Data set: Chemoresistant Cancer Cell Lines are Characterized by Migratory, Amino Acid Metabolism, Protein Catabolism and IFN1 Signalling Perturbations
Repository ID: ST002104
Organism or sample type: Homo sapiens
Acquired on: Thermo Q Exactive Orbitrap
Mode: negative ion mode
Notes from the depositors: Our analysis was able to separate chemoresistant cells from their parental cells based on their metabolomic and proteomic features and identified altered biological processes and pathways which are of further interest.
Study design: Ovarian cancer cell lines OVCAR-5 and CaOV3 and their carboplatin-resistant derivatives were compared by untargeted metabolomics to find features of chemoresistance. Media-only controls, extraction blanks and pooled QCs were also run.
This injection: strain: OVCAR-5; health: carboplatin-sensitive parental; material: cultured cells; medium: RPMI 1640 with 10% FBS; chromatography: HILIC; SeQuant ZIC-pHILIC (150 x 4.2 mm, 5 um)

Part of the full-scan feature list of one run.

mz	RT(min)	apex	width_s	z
714.754	15.52	8.0e5	6	-
300.952	15.52	7.9e5	28	-
241.921	15.52	5.8e5	10	-
556.813	15.52	5.5e5	8	-
182.810	15.53	1.4e6	15	-
229.971	15.53	1.1e6	9	-
234.761	15.53	1.0e6	14	-
230.766	15.53	9.4e5	13	-
362.891	15.53	8.1e5	48	-
597.811	15.53	6.9e5	9	-
216.970	15.53	5.8e5	34	-
337.896	15.53	5.4e5	11	-
227.793	15.55	2.2e6	16	-
232.763	15.55	1.6e6	8	-
706.300	15.55	7.8e5	5	-
608.849	15.55	4.6e5	8	-
168.991	15.55	4.3e5	6	-
96.988	15.56	2.0e6	32	-
441.896	15.56	1.7e6	12	-
190.955	15.56	1.6e6	56	-
294.869	15.56	9.5e5	6	-
103.409	15.56	3.5e5	9	-
312.731	15.58	2.7e6	17	-
314.728	15.58	2.2e6	15	-
94.980	15.58	1.9e6	20	-
310.733	15.58	1.3e6	17	-
228.908	15.58	1.3e6	8	-
234.981	15.58	1.1e6	28	-
602.306	15.58	6.2e5	30	-
931.692	15.59	1.9e6	34	-
820.780	15.59	1.3e6	22	-
224.762	15.59	1.3e6	13	-
202.952	15.59	1.2e6	12	-
276.713	15.59	8.5e5	9	-
222.764	15.61	1.9e6	9	-
672.824	15.61	1.8e6	34	-
143.991	15.61	8.3e5	41	-
695.806	15.61	7.4e5	6	-
739.425	15.61	6.9e5	7	-
148.983	15.61	5.7e5	22	-
710.117	15.62	1.4e6	8	-
101.989	15.62	1.1e6	15	-
716.131	15.62	1.0e6	13	-
840.787	15.62	8.5e5	8	-
227.201	15.62	7.8e5	32	-
114.017	15.62	7.5e5	11	-
600.334	15.62	6.9e5	11	-
278.711	15.62	5.9e5	11	-
335.398	15.62	5.1e5	17	-
269.745	15.64	2.3e6	11	-
169.849	15.64	2.2e6	10	-
747.788	15.64	2.1e6	34	-
190.943	15.64	1.9e6	68	-
614.800	15.64	1.5e6	41	-
265.749	15.64	1.3e6	13	-
228.969	15.64	1.1e6	4	-
463.870	15.64	9.7e5	40	-
220.766	15.64	9.2e5	9	-
228.888	15.64	8.8e5	16	-
271.743	15.64	7.9e5	8	-
103.412	15.64	7.8e5	17	-
124.971	15.64	6.8e5	37	-
349.389	15.64	6.1e5	6	-
100.973	15.64	6.1e5	10	-
100.996	15.64	5.4e5	9	-
714.814	15.65	1.5e6	35	-
167.851	15.65	1.5e6	14	-
535.859	15.65	1.3e6	30	-
547.826	15.65	1.1e6	32	-
188.957	15.65	9.4e5	6	-
174.088	15.65	8.6e5	13	-
171.847	15.65	7.9e5	11	-
91.636	15.65	6.7e5	34	-
160.849	15.67	1.6e6	14	-
167.961	15.67	1.4e6	64	-
548.825	15.67	1.3e6	27	-
966.760	15.67	1.1e6	11	-
168.973	15.67	1.0e6	13	-
560.816	15.67	1.0e6	35	-
249.781	15.67	1.0e6	15	-
294.937	15.67	8.9e5	21	-
988.741	15.67	8.6e5	18	-
290.932	15.67	8.0e5	12	-
485.352	15.67	7.6e5	16	-
884.752	15.67	7.3e5	6	-
188.906	15.67	6.1e5	16	-
800.769	15.68	1.9e6	32	-
866.713	15.68	1.8e6	9	-
813.733	15.68	1.8e6	18	-
661.833	15.68	1.5e6	24	-
580.316	15.68	1.5e6	21	-
727.777	15.68	1.4e6	31	-
146.979	15.68	1.2e6	55	-
114.936	15.68	1.1e6	34	-
664.306	15.68	6.1e5	5	-
790.281	15.68	5.7e5	10	-
296.921	15.68	5.3e5	11	-
118.022	15.68	4.3e5	6	-
780.759	15.70	2.2e6	26	-
970.683	15.70	2.0e6	11	-
256.926	15.70	1.5e6	40	-
158.851	15.70	1.5e6	14	-
772.243	15.70	1.2e6	30	-
432.369	15.70	1.2e6	35	-
838.058	15.70	1.1e6	8	-
825.226	15.70	1.0e6	33	-
1037.652	15.70	9.3e5	14	-
851.779	15.70	8.6e5	24	-
140.984	15.70	4.9e5	13	-
630.832	15.71	2.8e6	35	-
877.705	15.71	2.1e6	33	-
316.726	15.71	1.0e6	17	-
358.908	15.71	6.8e5	35	-
402.370	15.71	6.3e5	5	-
754.081	15.73	1.6e6	22	-
527.339	15.73	1.1e6	33	2
150.962	15.73	8.6e5	53	-
580.817	15.73	8.0e5	17	-
468.855	15.73	6.6e5	8	-
156.955	15.73	6.1e5	17	-
507.834	15.74	2.8e6	38	-
760.751	15.74	2.3e6	16	-
666.279	15.74	1.7e6	12	-
893.769	15.74	1.4e6	23	-
789.403	15.74	1.4e6	34	-
185.971	15.74	1.4e6	77	-
314.917	15.74	1.2e6	39	-
390.879	15.74	1.1e6	5	-
1116.634	15.74	1.1e6	22	-
695.462	15.74	9.9e5	9	-
873.762	15.74	9.2e5	11	-
655.789	15.74	9.0e5	15	-
311.930	15.74	8.8e5	33	-
682.123	15.74	7.7e5	5	-
303.765	15.74	7.3e5	20	-
168.961	15.74	7.3e5	59	-
104.035	15.74	7.1e5	8	-
247.783	15.74	6.4e5	7	-
251.779	15.74	6.2e5	8	-
833.742	15.76	2.1e6	32	-
313.917	15.76	1.9e6	49	-
842.760	15.76	1.3e6	27	-
719.261	15.76	1.2e6	34	2
772.745	15.76	1.0e6	11	-
661.450	15.76	1.0e6	5	-
474.861	15.76	9.2e5	17	-
1160.630	15.76	7.4e5	9	-
202.153	15.76	5.3e5	6	-
652.812	15.77	2.4e6	16	-
271.937	15.77	2.0e6	34	-
145.978	15.77	1.5e6	60	-
906.733	15.77	1.3e6	33	-
875.732	15.77	1.1e6	24	-
619.841	15.77	9.9e5	32	-
1015.674	15.77	8.3e5	32	-
190.018	15.77	7.2e5	19	-
165.973	15.79	1.8e6	44	-
91.639	15.79	1.5e6	38	-
164.964	15.79	1.4e6	44	-
702.790	15.79	1.2e6	19	-
648.116	15.79	8.4e5	8	-
972.679	15.79	8.2e5	19	-
611.323	15.79	7.9e5	30	-
103.412	15.79	6.6e5	8	-
163.994	15.79	5.0e5	7	-
139.994	15.79	4.3e5	9	-
112.744	15.79	4.2e5	22	-
705.796	15.80	2.4e6	33	-
853.751	15.80	1.6e6	25	-
862.769	15.80	1.5e6	24	-
792.243	15.80	1.0e6	36	-
379.387	15.80	9.5e5	27	-
513.328	15.80	7.9e5	26	-
935.760	15.80	7.6e5	16	-
377.902	15.80	7.0e5	6	-
100.218	15.80	4.2e5	26	-
1098.652	15.82	2.7e6	36	-
707.769	15.82	2.4e6	24	-
716.787	15.82	2.3e6	31	-
886.724	15.82	2.1e6	33	-
767.415	15.82	1.4e6	30	-
864.728	15.82	1.3e6	24	-
569.333	15.82	1.0e6	15	2
188.922	15.82	9.9e5	69	-
845.226	15.82	8.5e5	20	-
323.904	15.82	8.1e5	41	-
268.909	15.82	6.2e5	35	-
274.926	15.82	6.2e5	19	-
717.290	15.82	4.5e5	5	-
451.876	15.83	2.4e6	18	-
769.768	15.83	2.0e6	33	-
983.670	15.83	1.9e6	29	-
950.688	15.83	1.6e6	32	-
932.691	15.83	9.8e5	34	-
992.688	15.83	8.8e5	34	-
432.870	15.83	8.2e5	41	-
269.928	15.83	7.4e5	27	-
664.809	15.83	6.8e5	6	-
161.976	15.83	6.7e5	41	-
653.316	15.83	5.4e5	4	-
